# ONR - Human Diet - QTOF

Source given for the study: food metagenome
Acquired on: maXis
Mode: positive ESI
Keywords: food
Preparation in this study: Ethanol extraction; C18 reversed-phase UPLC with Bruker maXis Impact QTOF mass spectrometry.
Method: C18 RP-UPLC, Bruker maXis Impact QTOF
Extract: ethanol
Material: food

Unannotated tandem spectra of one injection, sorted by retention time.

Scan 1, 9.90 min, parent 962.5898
(347.0990, 12); (681.3442, 104);
(682.3494, 41); (683.3597, 75);
(684.3544, 10); (736.5386, 12);
(799.5286, 30); (800.5392, 15);
(962.5910, 1000)

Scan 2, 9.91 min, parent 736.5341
(184.0731, 33); (195.0932, 8);
(209.0776, 11); (284.8191, 17);
(304.2651, 18); (305.2730, 10);
(320.2631, 12); (482.3096, 9);
(556.4720, 10); (733.5458, 13);
(734.5393, 11); (736.5333, 1000)

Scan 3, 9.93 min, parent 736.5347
(184.0721, 100); (304.2671, 34);
(306.2861, 40); (733.5385, 32);
(734.5626, 25); (736.5350, 1000)

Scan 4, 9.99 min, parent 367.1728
(123.0416, 406); (184.8893, 1000);
(224.1018, 414); (251.1254, 500);
(309.1617, 356); (367.1689, 324)

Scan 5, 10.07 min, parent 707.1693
(223.0633, 38); (287.0019, 26);
(299.0609, 32); (301.0567, 26);
(341.0208, 18); (343.0153, 22);
(355.0719, 46); (356.0705, 29);
(357.0683, 58); (358.0685, 19);
(360.0322, 21); (361.0262, 27);
(373.1013, 28); (707.1685, 1000)

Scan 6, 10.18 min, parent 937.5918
(284.8164, 31); (337.2776, 28);
(603.5355, 45); (657.3632, 17);
(659.3502, 29); (681.3312, 38);
(682.3460, 25); (775.5465, 14);
(937.5882, 1000)

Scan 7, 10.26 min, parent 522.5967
(123.0418, 36); (123.1161, 24);
(184.0722, 25); (190.9030, 55);
(193.0833, 35); (255.1219, 21);
(270.3122, 27); (298.3516, 26);
(522.5969, 1000)

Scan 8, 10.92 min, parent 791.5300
(139.0745, 14); (184.0733, 222);
(185.0758, 21); (190.9033, 20);
(507.2881, 17); (511.2867, 83);
(512.2936, 52); (535.2887, 99);
(536.2880, 14); (615.5022, 29);
(616.4967, 19); (789.5540, 57);
(789.6258, 18); (791.5283, 1000)

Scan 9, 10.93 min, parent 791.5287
(184.0728, 484); (185.0769, 30);
(190.9035, 39); (225.0740, 28);
(255.1200, 26); (449.2905, 23);
(511.2856, 107); (512.2933, 34);
(535.2873, 142); (536.2880, 23);
(615.4979, 52); (788.6196, 35);
(789.5518, 93); (791.5250, 1000)

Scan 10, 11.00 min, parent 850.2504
(223.0647, 175); (267.0007, 100);
(281.0500, 151); (285.0114, 116);
(297.0843, 106); (299.0619, 226);
(341.0193, 146); (355.0707, 1000);
(356.0701, 384); (357.0681, 164);
(359.0308, 154); (371.1007, 359);
(429.0888, 180); (430.0907, 95)

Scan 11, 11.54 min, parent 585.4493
(123.0415, 33); (165.0535, 28);
(177.0898, 47); (181.0838, 49);
(209.0784, 45); (267.1178, 37);
(295.1148, 22); (529.3783, 51);
(530.3781, 25); (582.2792, 26);
(582.3509, 28); (583.3088, 25);
(583.3700, 22); (585.4489, 1000)

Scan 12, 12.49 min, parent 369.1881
(90.9778, 564); (123.0433, 876);
(179.1055, 492); (181.0873, 512);
(183.0634, 680); (193.0827, 428);
(197.0781, 348); (223.0956, 360);
(237.1099, 1000); (295.1108, 444);
(295.1569, 380); (367.1695, 428);
(367.2043, 384); (369.1844, 556)
